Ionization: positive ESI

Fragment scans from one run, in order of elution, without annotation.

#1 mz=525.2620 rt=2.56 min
big peaks: 407.2312 | mid-size peaks: 363.2032, 408.2353 | small peaks: 91.0589, 105.0747, 117.0741, 213.0979, 217.1235, 241.0927

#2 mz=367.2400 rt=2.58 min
big peaks: 91.0583, 105.0734, 117.0744, 129.0746, 141.0756, 153.0756, 155.0912, 165.0745, 167.0915, 181.1072 | mid-size peaks: 128.0670, 131.0901, 143.0902, 179.0927

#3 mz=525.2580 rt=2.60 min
big peaks: 407.2305 | mid-size peaks: 363.1974, 408.2315 | small peaks: 93.0721, 105.0782, 127.0597, 154.0829, 155.0942, 157.1107, 169.1070, 173.1024, 213.0966, 217.1334, 321.0521

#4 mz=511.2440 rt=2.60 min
big peaks: 407.2306 | mid-size peaks: 363.2038, 408.2337 | small peaks: 91.0589, 105.0743, 117.0740, 131.0914, 155.0916, 213.0955, 217.1284, 241.0894, 364.2096, 389.2216, 409.2360

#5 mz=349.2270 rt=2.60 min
big peaks: 128.0671, 129.0736, 141.0743, 155.0905, 165.0755, 167.0907, 181.1073 | mid-size peaks: 91.0580, 143.0919, 153.0764, 169.1079, 179.0913, 195.1232, 207.1239

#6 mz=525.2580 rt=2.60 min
big peaks: 407.2318 | mid-size peaks: 363.0972, 408.2336 | small peaks: 105.0770, 131.0918, 143.0900, 167.0880, 181.1072, 241.0863, 248.1294, 250.1300, 363.1938, 423.2339, 460.2846

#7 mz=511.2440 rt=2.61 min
big peaks: 407.2310 | mid-size peaks: 363.2026, 408.2343 | small peaks: 91.0583, 105.0737, 117.0744, 155.0932, 213.0961, 217.1275, 241.0911, 364.2088, 409.2366

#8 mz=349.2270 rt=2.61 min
big peaks: 129.0732, 141.0753, 153.0746, 155.0916, 167.0909, 169.1075, 181.1075 | mid-size peaks: 91.0586, 128.0671, 143.0910, 165.0755, 166.0824, 179.0913, 209.1382

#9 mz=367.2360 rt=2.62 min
big peaks: 91.0586, 105.0746, 129.0744, 141.0753, 155.0918, 167.0908 | mid-size peaks: 128.0666, 131.0907, 143.0902, 153.0743, 165.0754, 169.1076, 178.0835, 181.1094

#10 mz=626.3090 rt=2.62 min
big peaks: 407.2301 | mid-size peaks: 242.0699, 408.2354 | small peaks: 85.0370, 97.1041, 105.0708, 138.0609, 142.0524, 224.0653, 241.0810, 285.2431, 297.9691, 409.2342, 430.2782

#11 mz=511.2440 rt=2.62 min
big peaks: 407.2305 | mid-size peaks: 363.2035, 408.2332 | small peaks: 91.0585, 93.0730, 105.0732, 117.0736, 129.0751, 155.0927, 213.0971, 217.1254, 241.0914, 364.2082, 409.2359

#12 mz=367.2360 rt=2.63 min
big peaks: 91.0580, 105.0742, 117.0750, 129.0748, 131.0916, 141.0759, 153.0742, 155.0912, 165.0743, 167.0921, 169.1075, 181.1085 | mid-size peaks: 128.0675, 143.0912

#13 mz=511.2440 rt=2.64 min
big peaks: 407.2311 | mid-size peaks: 363.2037, 408.2356 | small peaks: 91.0584, 93.0746, 105.0724, 107.0528, 117.0746, 129.0753, 213.0975, 217.1226, 241.0856, 364.2075, 409.2359

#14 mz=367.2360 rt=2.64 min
big peaks: 91.0586, 105.0743, 117.0749, 129.0734, 141.0751, 153.0761, 155.0895, 167.0927 | mid-size peaks: 128.0687, 131.0903, 154.0802, 169.1067, 179.0916, 181.1066

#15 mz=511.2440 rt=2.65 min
big peaks: 407.2301 | mid-size peaks: 363.2059, 408.2323 | small peaks: 91.0583, 105.0747, 129.0737, 141.0741, 155.0829, 167.0916, 209.1344, 213.0953, 217.1247, 241.0889, 409.2344

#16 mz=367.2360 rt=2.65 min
big peaks: 91.0588, 105.0741, 129.0756, 141.0743, 143.0895, 155.0917, 165.0757, 167.0926, 181.1082 | mid-size peaks: 128.0649, 153.0751, 169.1077, 193.1077, 195.1212

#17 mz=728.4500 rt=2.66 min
big peaks: 102.0580, 115.0908, 226.1303 | mid-size peaks: 70.0686, 84.0497, 86.0996, 181.1036, 198.1357, 203.1133, 231.1018, 249.1708, 268.2738, 362.2571, 570.3532

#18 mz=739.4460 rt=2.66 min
big peaks: 84.0485, 102.0591, 115.0911 | mid-size peaks: 70.0693, 86.1013, 101.0764, 120.0862, 203.1088, 226.1268, 234.0127, 409.2146, 432.2664, 530.2347, 545.3493

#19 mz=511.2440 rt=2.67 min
big peaks: 407.2302 | mid-size peaks: 363.2072, 408.2317 | small peaks: 105.0794, 117.0723, 133.1081, 136.0817, 145.1044, 166.9902, 167.0852, 213.0936, 241.0863, 362.2631, 406.2956

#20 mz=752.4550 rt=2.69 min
big peaks: 102.0578, 115.0911, 136.0806, 226.1242 | mid-size peaks: 70.0690, 84.0492, 86.1006, 198.1296, 246.1323, 247.1166, 249.1694, 506.2677, 523.2794, 620.3164

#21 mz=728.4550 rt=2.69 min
big peaks: 115.0911, 226.1257 | mid-size peaks: 70.0707, 84.0500, 86.1004, 102.0586, 116.0927, 169.1402, 198.1305, 199.1861, 231.1040, 268.2731, 339.2105, 683.3845

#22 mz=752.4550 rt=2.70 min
big peaks: 115.0916, 136.0817, 226.1251 | mid-size peaks: 70.0691, 84.0491, 86.1008, 102.0597, 169.1427, 181.1054, 198.1281, 203.1077, 246.1289, 247.1150, 249.1669

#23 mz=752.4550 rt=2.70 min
big peaks: 136.0816, 226.1248 | mid-size peaks: 115.0893, 169.1386, 198.1281, 203.1075, 231.1078, 247.1155, 249.1669, 274.1194, 389.1933, 395.2102, 523.2661, 620.3186

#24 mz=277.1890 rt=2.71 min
big peaks: 179.1131, 235.1792 | mid-size peaks: 123.0493, 132.9108, 133.9164, 149.9115, 151.9281, 236.1811 | small peaks: 105.0753, 143.0915, 150.9201, 167.9252, 180.1125, 219.1478

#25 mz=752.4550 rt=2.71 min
big peaks: 102.0592, 115.0905, 136.0815, 226.1283 | mid-size peaks: 70.0686, 84.0472, 86.1016, 198.1325, 209.1001, 231.1055, 249.1650, 412.2333, 620.3298, 673.4811

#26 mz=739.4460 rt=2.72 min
big peaks: 102.0595, 115.0916 | mid-size peaks: 70.0678, 84.0496, 129.0723, 136.0791, 142.9440, 204.0660, 251.2357, 467.2471, 522.3376, 630.1125, 643.3237, 720.3765

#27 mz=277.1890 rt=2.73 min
big peaks: 179.1125, 235.1767 | mid-size peaks: 180.1169, 219.1427, 236.1788 | small peaks: 115.0582, 123.0480, 129.0760, 131.0898, 132.9088, 133.9155, 159.0832, 163.0808, 217.1664

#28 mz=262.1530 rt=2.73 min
big peaks: 246.1202 | mid-size peaks: 186.0986, 187.1060, 203.1379, 232.1050, 247.1263, 262.1523 | small peaks: 117.0729, 145.0706, 145.0933, 146.1020, 202.1279, 206.0899, 248.1287

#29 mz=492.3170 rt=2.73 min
big peaks: 137.0740, 492.3156 | mid-size peaks: 308.1328 | small peaks: 152.0373, 163.0594, 248.1072, 249.0956, 266.1165, 272.1246, 290.1184, 350.2426, 378.2242, 379.2394, 457.2777

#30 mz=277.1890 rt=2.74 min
big peaks: 179.1134, 235.1774 | mid-size peaks: 219.1480, 236.1807 | small peaks: 91.0594, 95.0527, 123.0496, 129.0750, 131.0904, 132.9079, 133.9193, 163.0817, 180.1170, 217.1680

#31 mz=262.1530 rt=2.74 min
big peaks: 246.1204 | mid-size peaks: 186.0982, 187.1048, 203.1371, 232.1040, 247.1264, 262.1531 | small peaks: 146.1026, 173.0891, 188.1109, 202.1314, 204.1420, 205.0818, 248.1282

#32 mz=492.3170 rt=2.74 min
big peaks: 137.0730, 492.3173 | small peaks: 136.0630, 187.0906, 248.1139, 266.1850, 274.0908, 290.1218, 291.1255, 308.1345, 309.1384, 350.2422, 378.2432, 456.3015

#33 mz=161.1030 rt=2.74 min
big peaks: 131.0545, 146.0780 | mid-size peaks: 77.0421, 91.0580, 102.0491, 103.0580, 105.0738, 115.0590, 116.0667, 117.0746, 121.0700, 127.0590, 128.0677, 145.0707

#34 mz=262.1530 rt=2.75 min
big peaks: 246.1204 | mid-size peaks: 186.0987, 187.1038, 203.1368, 232.1048, 247.1264, 262.1533 | small peaks: 145.0945, 146.1004, 147.0748, 188.1124, 202.1288, 206.0871, 248.1282

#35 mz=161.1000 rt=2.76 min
big peaks: 131.0541 | mid-size peaks: 77.0424, 91.0593, 103.0586, 105.0744, 115.0594, 117.0747, 121.0698, 127.0591, 128.0653, 132.0588, 145.0696, 146.0775 | small peaks: 79.0579

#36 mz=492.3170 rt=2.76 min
big peaks: 137.0730, 492.3166 | small peaks: 147.0601, 152.0408, 157.1115, 249.0902, 266.1211, 290.1240, 308.1367, 350.2375, 363.2679, 378.2402, 379.2422, 475.3027

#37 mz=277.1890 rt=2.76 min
big peaks: 179.1135, 235.1775 | mid-size peaks: 123.0495, 131.0916, 180.1161, 236.1829 | small peaks: 91.0563, 107.0539, 129.0750, 133.9156, 159.0853, 163.0802, 217.1675, 219.1452

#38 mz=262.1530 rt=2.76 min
big peaks: 246.1202 | mid-size peaks: 186.0972, 187.1040, 203.1374, 232.1035, 247.1271, 262.1525 | small peaks: 145.0935, 146.0663, 146.1031, 188.1133, 202.1294, 206.0881, 248.1278

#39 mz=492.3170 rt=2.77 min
big peaks: 137.0745, 492.3149 | mid-size peaks: 308.1291, 378.2355 | small peaks: 137.0982, 147.0514, 147.0619, 182.1013, 266.1176, 267.2132, 290.1196, 350.2373, 395.0559, 457.2882

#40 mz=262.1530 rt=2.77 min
big peaks: 246.1202 | mid-size peaks: 186.0978, 187.1055, 203.1378, 232.1046, 247.1268, 262.1534 | small peaks: 146.1016, 188.1132, 202.1289, 204.1414, 205.0789, 206.0886, 248.1284

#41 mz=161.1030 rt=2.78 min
big peaks: 105.0738, 131.0533 | mid-size peaks: 77.0420, 91.0589, 103.0587, 115.0580, 116.0643, 117.0737, 121.0693, 122.0705, 127.0603, 128.0676, 145.0703, 146.0777

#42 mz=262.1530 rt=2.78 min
big peaks: 246.1201 | mid-size peaks: 186.0971, 187.1051, 203.1375, 232.1038, 247.1258, 262.1513 | small peaks: 146.0677, 146.1003, 173.0914, 188.1112, 202.1309, 206.0875, 248.1299

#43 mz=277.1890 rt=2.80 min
big peaks: 179.1119, 235.1746 | mid-size peaks: 129.0733, 132.9091, 133.9165, 149.9146, 150.9211, 151.9277, 159.1241, 180.1176, 219.1430, 236.1805 | small peaks: 143.0943, 167.9236

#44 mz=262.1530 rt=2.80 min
big peaks: 246.1188 | mid-size peaks: 186.0959, 187.1058, 232.1031, 247.1245, 262.1529 | small peaks: 146.1027, 172.0845, 173.0936, 188.1126, 202.1295, 203.1337, 206.0880, 248.1287

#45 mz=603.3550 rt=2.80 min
big peaks: 380.2314 | mid-size peaks: 204.1068, 288.1695, 381.2368, 585.3444, 603.3515 | small peaks: 159.0928, 251.1550, 330.1712, 378.2642, 422.2460, 511.2821, 573.2808, 594.2112

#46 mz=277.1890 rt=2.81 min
big peaks: 133.9170, 149.9125, 179.1132, 235.1762 | mid-size peaks: 132.9085, 135.0857, 141.0754, 150.9189, 151.9264, 167.9207, 236.1737 | small peaks: 189.1261, 198.9314, 200.9113

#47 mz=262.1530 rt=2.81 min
big peaks: 246.1196 | mid-size peaks: 133.9168, 186.0958, 187.1032, 203.1357, 232.1048, 247.1278, 248.1295, 262.1544 | small peaks: 144.0863, 146.0987, 173.0864, 205.0782, 233.1085

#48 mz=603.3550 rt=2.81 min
big peaks: 204.1019, 380.2300 | mid-size peaks: 288.1716, 378.2453, 381.2261, 511.3119, 603.3508 | small peaks: 168.1471, 212.1224, 289.1662, 330.1787, 395.1982, 422.2371, 507.2375

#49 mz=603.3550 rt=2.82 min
big peaks: 380.2316 | mid-size peaks: 204.1091, 288.1656, 330.1715, 381.2417, 422.2483, 560.3998, 585.3456 | small peaks: 111.0322, 220.1331, 225.1394, 267.1648, 301.1647, 585.3074

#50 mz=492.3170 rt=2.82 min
big peaks: 137.0731, 492.3173 | mid-size peaks: 248.1051, 299.2556, 308.1293, 350.2395 | small peaks: 138.0795, 152.0391, 183.1189, 218.1002, 234.1239, 281.3034, 300.2817, 309.1297

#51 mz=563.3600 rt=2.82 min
big peaks: 70.0699, 119.0894, 145.1064, 172.1234, 174.0988, 182.1210, 186.0985, 209.1399 | mid-size peaks: 131.0892, 136.1178, 143.0909, 207.1251, 214.1274, 251.1512

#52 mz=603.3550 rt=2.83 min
big peaks: 380.2327 | mid-size peaks: 204.1006, 288.1589, 378.2473, 381.2360, 406.2072, 422.2423, 467.7550, 512.2703, 585.3376, 603.3635 | small peaks: 289.1733, 364.1959, 423.2428

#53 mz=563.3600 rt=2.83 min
big peaks: 182.1241, 197.1398, 200.1182, 209.1406, 251.1507, 286.1386 | mid-size peaks: 105.0717, 117.0721, 121.0693, 145.1040, 161.0912, 162.0970, 171.1223, 179.0876

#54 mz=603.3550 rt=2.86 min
big peaks: 380.2274 | mid-size peaks: 119.0879, 266.1530, 288.1601, 290.1684, 382.2444, 383.2448, 511.3061, 549.2935, 603.3468 | small peaks: 216.1593, 331.1720, 397.2257, 432.2808

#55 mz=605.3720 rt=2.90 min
big peaks: 382.2465 | mid-size peaks: 383.2494, 424.2589, 605.3734 | small peaks: 204.1073, 275.1989, 290.1724, 291.1854, 302.1771, 380.2715, 425.2634, 441.2813, 462.2856, 491.2916

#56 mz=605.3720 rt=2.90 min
big peaks: 382.2456 | mid-size peaks: 290.1817, 383.2464, 424.2527, 605.3732 | small peaks: 132.0479, 186.0905, 204.1074, 275.1900, 380.2639, 381.2603, 425.2631, 514.3052, 587.3616

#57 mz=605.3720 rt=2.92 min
big peaks: 382.2446 | mid-size peaks: 383.2491, 424.2593, 605.3743 | small peaks: 204.1055, 275.1957, 280.1466, 290.1836, 380.2710, 381.2392, 384.2487, 425.2588, 473.2866, 587.3522

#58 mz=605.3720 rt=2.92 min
big peaks: 382.2463 | mid-size peaks: 383.2496, 424.2568, 605.3708 | small peaks: 204.1060, 288.2021, 290.1821, 380.2643, 384.2516, 396.2527, 425.2588, 587.3595, 588.3589

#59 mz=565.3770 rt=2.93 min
big peaks: 182.1242 | mid-size peaks: 105.0723, 117.0749, 119.0891, 133.1043, 136.1155, 145.1051, 174.0970, 183.1216, 199.0999, 211.1547, 225.1738, 235.1546, 253.1630

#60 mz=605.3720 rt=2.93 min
big peaks: 382.2465 | mid-size peaks: 383.2492, 424.2580, 605.3726 | small peaks: 204.1055, 275.1916, 288.1928, 290.1792, 291.1801, 380.2686, 384.2491, 513.3073, 587.3586

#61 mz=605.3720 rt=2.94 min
big peaks: 382.2449 | mid-size peaks: 290.1840, 383.2459, 587.3607, 605.3732 | small peaks: 132.0457, 204.1059, 246.1018, 272.1677, 287.1909, 380.2668, 424.2581, 425.2567, 513.3215

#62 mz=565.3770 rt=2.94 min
big peaks: 119.0903, 136.1171, 145.1062, 182.1240 | mid-size peaks: 70.0691, 105.0735, 108.0837, 143.0868, 157.1079, 159.1232, 164.1139, 169.1035, 183.1248, 253.1669

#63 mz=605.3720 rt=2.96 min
big peaks: 382.2462 | mid-size peaks: 290.1832, 383.2477, 424.2604, 605.3765 | small peaks: 204.1045, 310.1683, 380.2667, 425.2544, 441.2923, 513.3115, 543.3691, 587.3554, 588.3615

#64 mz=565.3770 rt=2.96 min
big peaks: 157.1073, 182.1236 | mid-size peaks: 70.0690, 93.0751, 105.0749, 119.0911, 133.1056, 136.1170, 155.0895, 169.1084, 183.1262, 212.1133, 225.1733, 253.1641

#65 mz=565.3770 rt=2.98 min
big peaks: 70.0698, 169.1078, 182.1237, 253.1681 | mid-size peaks: 93.0734, 105.0747, 119.0904, 136.1168, 145.1036, 157.1051, 174.0978, 183.1271, 211.1130, 211.1560

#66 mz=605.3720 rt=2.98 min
big peaks: 382.2451 | mid-size peaks: 290.1814, 383.2484, 424.2550, 605.3710 | small peaks: 204.1062, 268.1799, 291.1843, 380.2664, 384.2491, 425.2622, 514.3195, 587.3555, 588.3693

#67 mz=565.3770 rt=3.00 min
big peaks: 70.0683, 105.0759, 119.0926, 136.1165, 145.1056, 169.1073, 182.1236, 183.1259 | mid-size peaks: 93.0744, 173.1401, 193.1066, 234.1205, 253.1613, 254.1673

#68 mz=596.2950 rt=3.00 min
big peaks: 407.2299 | mid-size peaks: 212.0582, 408.2342 | small peaks: 217.1281, 241.0954

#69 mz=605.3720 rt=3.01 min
big peaks: 382.2475 | mid-size peaks: 383.2510, 424.2571, 605.3718 | small peaks: 204.1086, 290.1835, 380.2660, 381.2328, 384.2535, 425.2718, 513.3101, 587.3573, 588.3748

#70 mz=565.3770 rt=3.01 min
big peaks: 70.0695, 119.0913, 136.1166, 145.1074, 182.1232, 183.1246, 211.1542, 253.1676 | mid-size peaks: 143.0892, 155.0908, 169.1062, 184.1257, 234.1234, 235.1558

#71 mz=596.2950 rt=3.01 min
big peaks: 407.2281 | mid-size peaks: 212.0606, 408.2319 | small peaks: 141.0181, 157.0641, 217.1257, 241.0925

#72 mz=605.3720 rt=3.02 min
big peaks: 382.2441 | mid-size peaks: 290.1786, 383.2496, 605.3697 | small peaks: 204.1074, 291.1849, 380.2631, 381.2660, 396.2622, 424.2509, 424.2726, 491.3045, 513.3096, 587.3582

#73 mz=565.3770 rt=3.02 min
big peaks: 136.1175, 182.1253, 183.1242 | mid-size peaks: 70.0683, 105.0746, 119.0896, 131.0909, 145.1065, 155.0904, 169.1073, 211.1553, 225.1685, 235.1551, 253.1682

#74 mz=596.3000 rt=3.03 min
big peaks: 407.2318 | mid-size peaks: 212.0589, 408.2398 | small peaks: 103.0600, 136.0728, 217.1305, 241.0905, 265.1176, 329.1777, 409.2520, 421.2463

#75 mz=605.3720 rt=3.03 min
big peaks: 382.2466 | mid-size peaks: 204.1058, 290.1786, 383.2476, 605.3735 | small peaks: 291.1864, 302.1746, 380.2652, 384.2518, 424.2585, 543.3661, 587.3788, 588.3615

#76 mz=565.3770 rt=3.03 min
big peaks: 70.0696, 143.0912, 169.1084, 182.1227, 211.1564 | mid-size peaks: 105.0742, 119.0910, 131.0902, 136.1167, 145.1076, 147.1202, 157.1090, 174.0972, 253.1655

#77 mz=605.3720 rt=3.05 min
big peaks: 382.2452 | mid-size peaks: 383.2472, 605.3683 | small peaks: 204.1071, 290.1857, 380.2641, 381.2573, 384.2530, 394.2134, 423.2733, 424.2554, 495.3080, 587.3571

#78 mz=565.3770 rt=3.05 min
big peaks: 70.0693, 182.1222, 253.1670 | mid-size peaks: 119.0900, 131.0912, 136.1182, 159.1231, 169.1064, 183.1247, 211.1165, 211.1558, 212.1141, 225.1706, 235.1542

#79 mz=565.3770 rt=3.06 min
big peaks: 70.0685, 136.1165, 155.0905, 182.1248, 183.1220 | mid-size peaks: 119.0888, 145.1055, 147.1170, 157.1076, 160.0822, 169.1060, 211.1564, 225.1691, 253.1712

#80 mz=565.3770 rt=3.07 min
big peaks: 70.0691, 119.0894, 136.1153, 182.1195, 211.1164, 225.1677 | mid-size peaks: 105.0761, 122.0659, 169.1076, 174.0950, 181.1085, 183.1257, 253.1639, 301.1891

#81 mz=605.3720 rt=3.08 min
big peaks: 382.2480 | mid-size peaks: 204.1060, 380.2754, 383.2489, 587.3712, 605.3781 | small peaks: 205.1145, 290.1816, 312.2143, 381.2692, 384.2456, 496.3658, 544.3755, 588.3558

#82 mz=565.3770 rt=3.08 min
big peaks: 182.1203 | mid-size peaks: 91.0592, 105.0727, 129.0721, 131.0912, 136.1156, 145.1045, 155.0922, 157.1044, 164.1137, 169.1072, 183.1237, 184.1123, 225.1734

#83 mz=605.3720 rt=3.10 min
big peaks: 382.2472 | mid-size peaks: 424.2587, 587.3642, 605.3691 | small peaks: 121.0679, 204.1084, 290.1747, 290.1949, 383.2378, 383.2579, 490.3250, 512.2819, 513.3119, 588.3727

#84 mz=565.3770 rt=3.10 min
big peaks: 91.0586, 105.0718, 143.0894, 145.1057, 147.1229, 183.1232, 188.1130, 211.1465, 214.1220, 225.1734, 253.1704 | mid-size peaks: 164.1121, 174.1001, 212.1166

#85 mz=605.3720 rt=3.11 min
big peaks: 382.2471 | mid-size peaks: 204.1059, 290.1768, 381.2369, 383.2429, 424.2652, 513.2998, 605.3771 | small peaks: 152.0704, 171.1232, 353.1603, 514.3160, 587.3711, 588.3546

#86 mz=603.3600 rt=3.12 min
big peaks: 380.2332, 382.2439 | mid-size peaks: 136.1103, 204.1047, 246.1150, 381.2289, 383.2559, 424.2553, 446.1021, 513.3036, 559.3492, 585.3395, 587.3640, 603.3611

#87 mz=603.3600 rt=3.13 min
big peaks: 380.2320, 382.2455 | mid-size peaks: 204.1069, 288.1654, 290.1792, 347.7678, 378.2465, 381.2326, 383.2580, 389.1901, 559.3517, 585.3455, 586.3596, 603.3585

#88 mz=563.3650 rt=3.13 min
big peaks: 182.1201 | mid-size peaks: 70.0681, 91.0590, 105.0717, 122.0609, 131.0944, 136.1177, 157.1110, 160.0803, 168.1411, 172.1246, 191.0922, 240.1493, 449.2979

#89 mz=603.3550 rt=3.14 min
big peaks: 380.2319, 382.2488, 603.3598 | mid-size peaks: 204.1044, 290.1745, 381.2365, 383.2527, 424.2597, 585.3507, 587.3431 | small peaks: 201.1134, 352.1394, 422.2287, 511.2912

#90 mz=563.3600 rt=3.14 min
big peaks: 119.0900, 133.1054, 134.0975, 157.1044, 182.1259, 208.1337, 223.1527, 449.2878 | mid-size peaks: 70.0682, 108.0839, 145.1098, 160.0807, 171.1201, 195.1242

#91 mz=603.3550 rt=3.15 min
big peaks: 380.2326, 382.2448 | mid-size peaks: 130.0659, 204.1072, 288.1600, 290.1822, 378.2481, 381.2317, 603.3540 | small peaks: 383.2490, 422.2530, 424.2553, 425.2636, 585.3449
